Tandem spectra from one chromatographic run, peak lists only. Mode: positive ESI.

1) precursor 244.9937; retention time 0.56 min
|Product m/z|INTENSITY|
|---:|---:|
|90.9766|75|
|106.9505|20|
|107.9543|2|
|108.9486|84|
|115.0365|47|
|158.9635|6|
|177.0609|49|
|198.9887|100|
|216.9992|2|

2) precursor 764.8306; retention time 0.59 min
|Product m/z|INTENSITY|
|---:|---:|
|80.9477|24|
|82.9450|9|
|90.9766|29|
|96.9218|75|
|98.9189|26|
|106.9505|12|
|112.8956|100|
|114.8931|47|
|122.9245|11|
|158.9638|13|
|206.8935|10|
|216.9223|20|
|222.8678|12|
|232.8963|37|
|234.8934|15|
|240.8386|14|
|248.8709|18|
|256.8199|9|

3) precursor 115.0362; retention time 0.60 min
|Product m/z|INTENSITY|
|---:|---:|
|54.6684|4|
|70.4987|4|
|71.4453|4|
|81.8475|4|
|86.2866|4|
|115.0365|100|

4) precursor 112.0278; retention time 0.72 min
|Product m/z|INTENSITY|
|---:|---:|
|56.9651|16|
|57.0337|5|
|70.0287|3|
|75.0097|17|
|75.0440|3|
|84.0149|100|
|90.0149|5|
|93.0202|74|
|95.0239|5|
|95.0602|2|
|99.0202|4|
|112.0286|3|

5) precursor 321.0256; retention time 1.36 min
|Product m/z|INTENSITY|
|---:|---:|
|149.0122|2|
|164.9846|3|
|191.0225|2|
|199.0084|4|
|203.0002|12|
|203.0758|2|
|211.0080|4|
|221.0105|100|
|221.0864|10|
|228.9679|10|
|229.0183|26|
|244.0266|2|
|246.9789|14|

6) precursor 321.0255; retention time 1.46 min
|Product m/z|INTENSITY|
|---:|---:|
|164.9846|4|
|191.0007|3|
|191.0222|4|
|199.0079|4|
|202.9998|15|
|203.0764|5|
|211.0080|5|
|220.0029|4|
|221.0105|100|
|221.0866|25|
|228.9678|9|
|229.0182|33|
|244.0259|3|
|246.9793|14|

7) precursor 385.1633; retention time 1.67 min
|Product m/z|INTENSITY|
|---:|---:|
|136.0762|3|
|149.0388|15|
|167.0497|4|
|223.0754|100|
|297.1127|3|
|385.1645|18|

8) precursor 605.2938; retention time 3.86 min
|Product m/z|INTENSITY|
|---:|---:|
|299.1391|3|
|330.1566|7|
|331.1642|3|
|348.2057|6|
|358.1520|34|
|359.1596|100|
|421.2358|4|
|452.2182|5|
|464.2170|16|
|465.2280|5|
|480.2123|17|
|482.2257|3|

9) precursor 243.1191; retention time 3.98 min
|Product m/z|INTENSITY|
|---:|---:|
|57.0338|7|
|58.9066|5|
|71.9301|6|
|81.0698|13|
|109.1010|8|
|112.9755|6|
|123.0805|11|
|141.0905|14|
|161.0294|11|
|169.0861|7|
|178.9999|14|
|207.1163|7|
|243.1200|100|

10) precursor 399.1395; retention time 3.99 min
|Product m/z|INTENSITY|
|---:|---:|
|71.0853|2|
|85.1013|3|
|86.0966|3|
|110.0708|2|
|129.0546|4|
|137.0870|2|
|138.8192|2|
|147.0646|2|
|151.1241|2|
|195.2122|2|
|204.0771|3|
|303.1109|2|
|309.7666|2|
|311.9520|3|
|376.1104|3|
|399.1417|100|

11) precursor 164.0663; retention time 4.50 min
|Product m/z|INTENSITY|
|---:|---:|
|82.0137|18|
|100.0242|100|
|105.0334|8|
|115.0866|18|
|118.0348|33|
|121.9577|8|
|123.0401|14|
|123.9547|6|
|131.0015|4|
|132.0494|3|
|141.0508|6|
|149.0121|9|

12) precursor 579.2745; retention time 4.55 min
|Product m/z|INTENSITY|
|---:|---:|
|502.2304|12|
|520.2401|48|
|538.2505|100|
|556.2617|51|
|579.2761|4|

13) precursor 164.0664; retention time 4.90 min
|Product m/z|INTENSITY|
|---:|---:|
|82.0137|19|
|100.0242|100|
|105.0334|9|
|115.0865|16|
|118.0349|31|
|121.9578|7|
|123.0401|14|
|123.9546|4|
|131.0012|3|
|132.0493|3|
|141.0509|5|
|149.0119|7|

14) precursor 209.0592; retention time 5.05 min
|Product m/z|INTENSITY|
|---:|---:|
|84.9596|100|
|102.9701|14|
|117.9593|4|
|120.9808|4|
|123.0232|12|
|125.9533|5|
|125.9861|31|
|133.0072|3|
|135.0231|33|
|139.0388|4|
|143.9967|26|
|145.0093|3|
|149.0963|4|
|153.0337|14|
|161.0387|5|
|173.0389|23|
|191.0495|4|
|209.0598|55|

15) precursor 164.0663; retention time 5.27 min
|Product m/z|INTENSITY|
|---:|---:|
|82.0137|19|
|100.0242|100|
|105.0334|8|
|115.0865|17|
|118.0348|30|
|121.9577|7|
|123.0401|14|
|123.9547|4|
|131.0012|4|
|132.0492|2|
|141.0507|6|
|149.0120|7|

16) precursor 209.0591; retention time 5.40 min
|Product m/z|INTENSITY|
|---:|---:|
|84.9596|100|
|85.9629|3|
|102.9701|14|
|117.9595|7|
|120.9808|5|
|123.0230|6|
|125.9535|5|
|125.9861|34|
|126.9898|3|
|135.0231|26|
|143.9967|28|
|145.0092|3|
|153.0336|8|
|161.0384|3|
|167.0127|4|
|173.0387|15|
|191.0493|3|
|209.0598|35|

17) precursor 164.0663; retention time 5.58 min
|Product m/z|INTENSITY|
|---:|---:|
|56.9651|2|
|82.0137|20|
|100.0242|100|
|105.0334|7|
|115.0866|29|
|118.0348|37|
|121.9578|7|
|123.0402|15|
|123.9548|4|
|131.0015|5|
|132.0491|4|
|141.0508|7|
|149.0121|14|

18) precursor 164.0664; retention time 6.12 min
|Product m/z|INTENSITY|
|---:|---:|
|82.0137|17|
|100.0242|100|
|105.0334|8|
|115.0865|20|
|118.0348|36|
|121.9578|5|
|123.0402|16|
|123.9545|3|
|131.0012|4|
|132.0492|3|
|141.0507|7|
|149.0121|9|

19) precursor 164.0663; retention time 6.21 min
|Product m/z|INTENSITY|
|---:|---:|
|82.0137|18|
|100.0242|100|
|105.0334|7|
|115.0866|15|
|118.0348|33|
|121.9578|5|
|123.0401|16|
|123.9547|3|
|131.0013|3|
|132.0492|2|
|141.0508|7|
|149.0121|7|

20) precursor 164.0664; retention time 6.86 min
|Product m/z|INTENSITY|
|---:|---:|
|82.0137|20|
|100.0242|100|
|105.0334|8|
|115.0866|11|
|118.0348|32|
|121.9578|3|
|123.0401|18|
|123.9546|2|
|131.0015|2|
|141.0508|7|
|149.0120|5|

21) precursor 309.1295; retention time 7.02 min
|Product m/z|INTENSITY|
|---:|---:|
|55.0482|1|
|90.9769|2|
|98.9841|2|
|111.0266|4|
|113.0710|3|
|137.0683|11|
|202.8956|10|
|220.9057|28|
|221.9063|10|
|238.9154|8|
|309.1304|100|

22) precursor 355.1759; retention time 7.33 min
|Product m/z|INTENSITY|
|---:|---:|
|84.9598|8|
|113.0710|13|
|137.0684|5|
|167.0372|2|
|199.0388|38|
|200.0420|6|
|217.0495|100|
|218.0519|13|
|218.8680|2|
|235.0598|9|
|240.0654|9|
|258.8628|7|
|274.9421|2|
|276.8736|7|
|302.9368|3|
|304.9513|2|
|308.8994|33|
|309.9007|8|

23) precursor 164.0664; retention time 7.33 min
|Product m/z|INTENSITY|
|---:|---:|
|82.0137|21|
|100.0242|100|
|105.0334|14|
|106.0368|3|
|115.0866|12|
|118.0349|33|
|121.9576|3|
|123.0402|18|
|131.0017|3|
|141.0508|5|
|149.0122|5|

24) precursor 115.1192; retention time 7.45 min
|Product m/z|INTENSITY|
|---:|---:|
|56.0497|16|
|58.0654|100|
|87.0916|65|

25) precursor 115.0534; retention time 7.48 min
|Product m/z|INTENSITY|
|---:|---:|
|56.0498|13|
|58.0654|100|
|87.0916|66|

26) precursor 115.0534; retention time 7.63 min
|Product m/z|INTENSITY|
|---:|---:|
|56.0498|13|
|58.0654|100|
|87.0916|69|

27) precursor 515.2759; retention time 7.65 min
|Product m/z|INTENSITY|
|---:|---:|
|56.9093|4|
|67.0763|4|
|203.0205|8|
|339.1606|7|
|341.1779|9|
|357.1729|9|
|359.1879|10|
|369.2083|6|
|406.9454|5|
|413.1964|39|
|415.2135|100|
|433.2239|61|
|451.2391|30|
|456.2401|5|
|469.2455|64|

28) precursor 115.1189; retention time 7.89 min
|Product m/z|INTENSITY|
|---:|---:|
|56.0498|13|
|58.0654|100|
|87.0916|63|

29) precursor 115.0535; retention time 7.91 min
|Product m/z|INTENSITY|
|---:|---:|
|56.0498|13|
|58.0654|100|
|87.0916|69|

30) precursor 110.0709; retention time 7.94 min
|Product m/z|INTENSITY|
|---:|---:|
|69.0447|5|
|87.0039|100|
|96.0092|29|
|97.0095|4|
|110.0713|24|

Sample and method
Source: Ursus arctos
MS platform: Q Exactive
This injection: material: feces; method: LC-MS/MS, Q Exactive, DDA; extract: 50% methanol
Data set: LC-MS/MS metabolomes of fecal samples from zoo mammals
